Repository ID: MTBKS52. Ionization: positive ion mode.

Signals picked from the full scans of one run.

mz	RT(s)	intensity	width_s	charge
862.620	46	1.1e2	2	-
948.581	46	1.0e2	2	-
1032.537	46	9.3e1	4	-
1030.535	46	8.9e1	3	-
510.793	46	8.8e1	3	-
358.846	46	8.7e1	3	-
1200.474	46	7.5e1	3	-
997.542	46	5.5e1	4	-
1115.503	46	4.7e1	4	-
528.767	47	1.7e2	3	-
878.590	47	1.2e2	3	-
546.738	47	1.2e2	3	-
796.627	47	1.0e2	3	-
880.592	47	9.7e1	3	-
1046.512	47	8.2e1	3	-
530.762	47	4.3e1	3	-
290.851	47	2.8e3	4	-
206.884	47	1.6e3	2	-
542.739	47	1.0e3	3	1
458.779	47	8.2e2	4	-
460.778	47	3.6e2	3	-
526.770	47	3.1e2	3	-
380.776	47	2.4e2	2	-
632.664	47	2.2e2	2	-
374.818	47	1.6e2	3	-
710.668	47	1.4e2	3	-
884.554	47	1.2e2	2	-
291.859	47	1.2e2	3	-
616.687	47	1.1e2	2	-
964.549	47	1.0e2	3	-
190.918	47	1.0e2	4	-
946.571	47	8.4e1	3	1
1126.463	47	7.9e1	3	-
786.611	47	7.8e1	3	-
1372.361	47	5.0e1	3	-
1088.494	47	4.8e1	4	-
957.550	47	4.2e1	2	-
122.926	48	9.5e2	4	-
124.927	48	1.8e2	4	-
462.780	48	8.5e1	3	-
376.820	48	6.6e1	3	-
448.763	48	5.7e1	4	-
1242.427	48	3.9e1	4	-
212.852	49	4.2e2	2	-
147.080	50	2.6e2	4	-
258.117	50	8.7e1	3	-
130.051	51	3.4e2	4	-
148.062	51	5.2e2	3	1
102.058	51	9.5e1	4	-
177.064	52	5.6e1	4	-
215.024	52	1.0e2	3	-
219.031	53	1.2e2	6	-
159.058	53	5.0e1	2	-
455.124	54	4.3e2	2	-
138.056	54	3.1e2	3	-
293.070	55	4.6e2	3	-
263.021	55	4.2e2	6	-
116.071	55	3.5e2	2	-
382.090	56	5.7e2	4	-
383.089	56	4.7e2	4	1
325.120	56	4.1e2	3	-
723.207	56	3.0e2	3	1
343.131	56	2.2e2	2	-
145.054	56	1.4e2	4	-
544.150	56	1.4e2	4	-
279.056	56	9.4e1	4	-
163.062	56	8.7e1	3	-
783.236	56	8.4e1	3	-
489.203	56	6.6e1	4	-
348.076	57	5.6e2	3	-
365.116	57	3.0e2	4	1
276.125	57	2.2e2	4	-
127.042	57	2.0e2	4	-
490.184	57	1.3e2	4	-
277.116	57	9.1e1	3	-
261.046	57	8.5e1	3	-
147.081	57	6.9e1	3	-
558.098	57	6.5e1	2	-
738.166	57	1.4e2	3	1
484.124	57	1.1e2	4	-
576.108	57	8.1e1	3	-
217.133	57	5.1e1	4	-
836.137	57	4.6e1	4	-
514.132	57	4.5e1	4	-
396.044	58	7.7e1	4	-
859.134	58	6.2e1	4	-
837.138	58	5.9e1	4	-
276.001	58	5.2e1	6	-
517.019	59	6.5e1	6	-
118.088	60	9.1e1	4	1
460.206	61	5.5e1	4	-
277.979	66	6.2e1	5	-
141.965	71	4.2e1	4	-
263.026	74	4.8e1	4	-
118.089	77	1.2e2	3	-
484.126	78	7.9e1	2	-
146.094	78	5.9e1	4	-
348.079	79	4.7e2	4	1
364.074	79	5.0e1	3	-
158.967	79	4.2e1	12	-
